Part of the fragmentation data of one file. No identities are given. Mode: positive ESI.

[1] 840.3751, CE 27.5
MZ=226.1550|INT=100
MZ=84.0563|INT=48
MZ=208.1444|INT=4

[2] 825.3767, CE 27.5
MZ=163.0391|INT=100
MZ=413.1920|INT=51
MZ=85.0291|INT=4
MZ=145.0284|INT=3
MZ=234.1122|INT=2
MZ=72.0816|INT=2
MZ=145.0496|INT=2

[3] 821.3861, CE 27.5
MZ=186.0915|INT=100
MZ=160.0758|INT=39
MZ=821.3863|INT=35
MZ=187.0993|INT=27
MZ=218.1415|INT=16
MZ=217.1338|INT=5
MZ=170.0963|INT=3
MZ=317.1852|INT=3

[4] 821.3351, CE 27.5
MZ=177.0548|INT=100
MZ=265.1548|INT=49
MZ=145.0286|INT=12
MZ=248.1284|INT=7
MZ=72.0816|INT=5
MZ=89.1081|INT=4

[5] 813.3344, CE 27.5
MZ=426.2026|INT=100
MZ=380.1971|INT=47
MZ=813.3331|INT=38
MZ=650.2707|INT=37
MZ=620.2611|INT=23
MZ=382.2124|INT=12
MZ=528.1777|INT=8
MZ=177.0547|INT=7
MZ=502.1987|INT=5
MZ=484.1859|INT=5
MZ=259.1424|INT=4
MZ=114.1024|INT=4
MZ=783.3088|INT=4
MZ=72.0813|INT=3
MZ=164.0696|INT=3
MZ=145.0286|INT=2

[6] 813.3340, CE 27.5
MZ=426.2024|INT=100
MZ=380.1969|INT=50
MZ=813.3311|INT=42
MZ=650.2706|INT=41
MZ=620.2607|INT=23
MZ=406.1765|INT=13
MZ=382.2127|INT=12
MZ=177.0548|INT=10
MZ=259.1446|INT=6
MZ=436.1863|INT=5
MZ=452.1814|INT=5
MZ=783.3168|INT=5
MZ=145.0284|INT=4
MZ=676.2475|INT=4
MZ=408.1909|INT=3
MZ=502.1986|INT=3
MZ=528.1741|INT=3
MZ=285.1223|INT=3

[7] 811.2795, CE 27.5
MZ=811.2737|INT=100
MZ=527.1602|INT=11
MZ=260.8017|INT=8
MZ=278.7532|INT=8
MZ=171.9079|INT=7

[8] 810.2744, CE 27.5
MZ=308.0910|INT=100
MZ=209.0809|INT=97
MZ=251.0912|INT=90
MZ=149.0600|INT=68
MZ=181.0860|INT=57
MZ=76.0223|INT=47
MZ=177.0549|INT=38
MZ=162.0219|INT=33
MZ=223.0428|INT=30
MZ=191.0699|INT=28
MZ=179.0487|INT=24
MZ=121.0651|INT=16
MZ=558.1741|INT=15
MZ=498.1589|INT=15
MZ=369.1121|INT=15
MZ=144.0112|INT=7
MZ=145.0287|INT=6
MZ=116.0169|INT=5

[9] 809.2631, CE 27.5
MZ=809.2650|INT=100
MZ=753.7915|INT=13
MZ=147.1644|INT=13
MZ=325.0840|INT=11
MZ=100.9824|INT=11
MZ=473.7685|INT=11
MZ=118.9939|INT=10
MZ=497.1939|INT=10
MZ=60.9401|INT=9

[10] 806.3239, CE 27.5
MZ=441.1546|INT=100
MZ=381.1329|INT=83
MZ=349.1067|INT=29
MZ=329.1024|INT=27
MZ=306.0892|INT=26
MZ=459.1646|INT=25
MZ=366.1108|INT=22
MZ=321.1143|INT=12
MZ=399.1443|INT=12
MZ=334.0851|INT=8
MZ=409.1273|INT=8
MZ=278.0942|INT=7
MZ=241.0851|INT=7
MZ=320.1053|INT=7
MZ=350.1179|INT=7
MZ=392.8905|INT=7
MZ=351.0870|INT=6
MZ=501.1729|INT=6

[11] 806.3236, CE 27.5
MZ=441.1548|INT=100
MZ=381.1322|INT=67
MZ=321.1135|INT=30
MZ=329.1014|INT=20
MZ=349.1065|INT=20
MZ=399.1444|INT=19
MZ=459.1653|INT=14
MZ=334.0827|INT=13
MZ=261.0921|INT=12
MZ=306.0881|INT=11
MZ=656.3708|INT=11
MZ=241.0860|INT=11
MZ=335.0924|INT=9
MZ=722.3788|INT=9
MZ=420.9326|INT=9
MZ=307.0950|INT=9
MZ=101.9564|INT=9
MZ=422.7261|INT=8

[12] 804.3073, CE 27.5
MZ=441.1544|INT=100
MZ=381.1333|INT=32
MZ=349.1065|INT=27
MZ=334.0827|INT=8
MZ=241.7361|INT=7
MZ=90.9075|INT=6
MZ=244.8626|INT=6
MZ=70.9624|INT=6

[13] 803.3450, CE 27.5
MZ=186.0916|INT=100
MZ=218.1416|INT=90
MZ=187.0994|INT=56
MZ=803.3454|INT=52
MZ=317.1862|INT=42
MZ=160.0759|INT=33
MZ=217.1336|INT=3

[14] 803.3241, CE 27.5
MZ=188.0708|INT=100
MZ=205.0975|INT=43
MZ=146.0602|INT=41
MZ=401.1598|INT=18
MZ=383.1490|INT=8
MZ=144.0810|INT=7
MZ=159.0916|INT=4
MZ=167.0704|INT=4
MZ=330.1102|INT=4
MZ=118.0656|INT=3
MZ=170.0602|INT=2
MZ=132.0809|INT=2
MZ=217.0855|INT=2

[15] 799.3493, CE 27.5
MZ=177.0546|INT=100
MZ=265.1545|INT=52
MZ=145.0284|INT=15
MZ=72.0816|INT=11
MZ=89.1079|INT=10
MZ=222.1125|INT=5
MZ=248.1281|INT=4

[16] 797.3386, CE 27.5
MZ=186.0915|INT=100
MZ=160.0758|INT=36
MZ=797.3386|INT=36
MZ=187.0993|INT=28
MZ=218.1411|INT=15
MZ=217.1342|INT=7
MZ=122.0969|INT=5

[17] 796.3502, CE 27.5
MZ=226.1550|INT=100
MZ=84.0563|INT=52
MZ=208.1444|INT=5

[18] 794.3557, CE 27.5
MZ=163.0390|INT=100
MZ=413.1918|INT=47
MZ=85.0291|INT=4
MZ=145.0286|INT=2
MZ=72.0817|INT=2
MZ=145.0496|INT=2

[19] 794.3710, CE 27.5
MZ=226.1551|INT=100
MZ=84.0564|INT=53
MZ=208.1449|INT=5

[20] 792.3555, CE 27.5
MZ=226.1550|INT=100
MZ=84.0563|INT=51
MZ=208.1443|INT=5

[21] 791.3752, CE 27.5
MZ=175.0754|INT=100
MZ=137.0598|INT=64
MZ=163.0751|INT=25
MZ=791.3740|INT=20
MZ=343.1536|INT=15
MZ=325.1438|INT=15
MZ=131.0491|INT=10
MZ=256.1321|INT=9
MZ=147.0807|INT=7
MZ=287.1761|INT=5
MZ=119.0856|INT=4
MZ=144.0809|INT=4

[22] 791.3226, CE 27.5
MZ=177.0546|INT=100
MZ=265.1545|INT=50
MZ=145.0284|INT=15
MZ=72.0816|INT=10
MZ=89.1079|INT=10
MZ=248.1281|INT=4

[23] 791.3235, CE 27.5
MZ=177.0546|INT=100
MZ=265.1546|INT=47
MZ=145.0283|INT=11
MZ=248.1280|INT=7
MZ=89.1079|INT=5
MZ=72.0814|INT=4

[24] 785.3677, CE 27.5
MZ=242.1500|INT=100
MZ=84.0564|INT=40
MZ=224.1395|INT=32
MZ=178.1341|INT=3

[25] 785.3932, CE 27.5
MZ=785.3951|INT=100
MZ=85.0655|INT=28
MZ=57.0709|INT=21
MZ=627.2009|INT=17
MZ=417.7204|INT=16
MZ=237.0072|INT=15
MZ=376.8226|INT=14
MZ=405.2290|INT=14
MZ=181.0157|INT=13

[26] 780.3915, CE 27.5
MZ=226.1550|INT=100
MZ=84.0563|INT=54
MZ=208.1449|INT=5

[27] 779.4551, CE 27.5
MZ=779.4532|INT=100
MZ=519.2963|INT=9
MZ=501.2311|INT=9
MZ=97.0292|INT=6
MZ=737.3674|INT=6
MZ=283.1473|INT=6
MZ=372.9825|INT=5
MZ=676.9151|INT=5
MZ=81.0707|INT=5

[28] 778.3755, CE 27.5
MZ=226.1550|INT=100
MZ=84.0563|INT=54
MZ=208.1446|INT=5

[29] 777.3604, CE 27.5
MZ=175.0756|INT=100
MZ=137.0597|INT=71
MZ=163.0755|INT=25
MZ=777.3589|INT=24
MZ=343.1546|INT=14
MZ=131.0495|INT=11
MZ=325.1417|INT=5
MZ=242.1176|INT=5
MZ=273.1595|INT=5
MZ=119.0857|INT=4
MZ=147.0808|INT=4
MZ=66.0270|INT=3
MZ=174.1150|INT=3
MZ=215.0378|INT=3
MZ=102.1323|INT=2
MZ=339.7121|INT=2
MZ=119.0201|INT=2
MZ=127.9309|INT=2

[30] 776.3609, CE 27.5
MZ=100.1126|INT=100
MZ=776.3616|INT=13
MZ=404.2544|INT=8
MZ=85.0892|INT=4
MZ=70.0660|INT=2

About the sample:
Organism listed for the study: Selaginella moellendorffii
MS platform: Q Exactive
Study: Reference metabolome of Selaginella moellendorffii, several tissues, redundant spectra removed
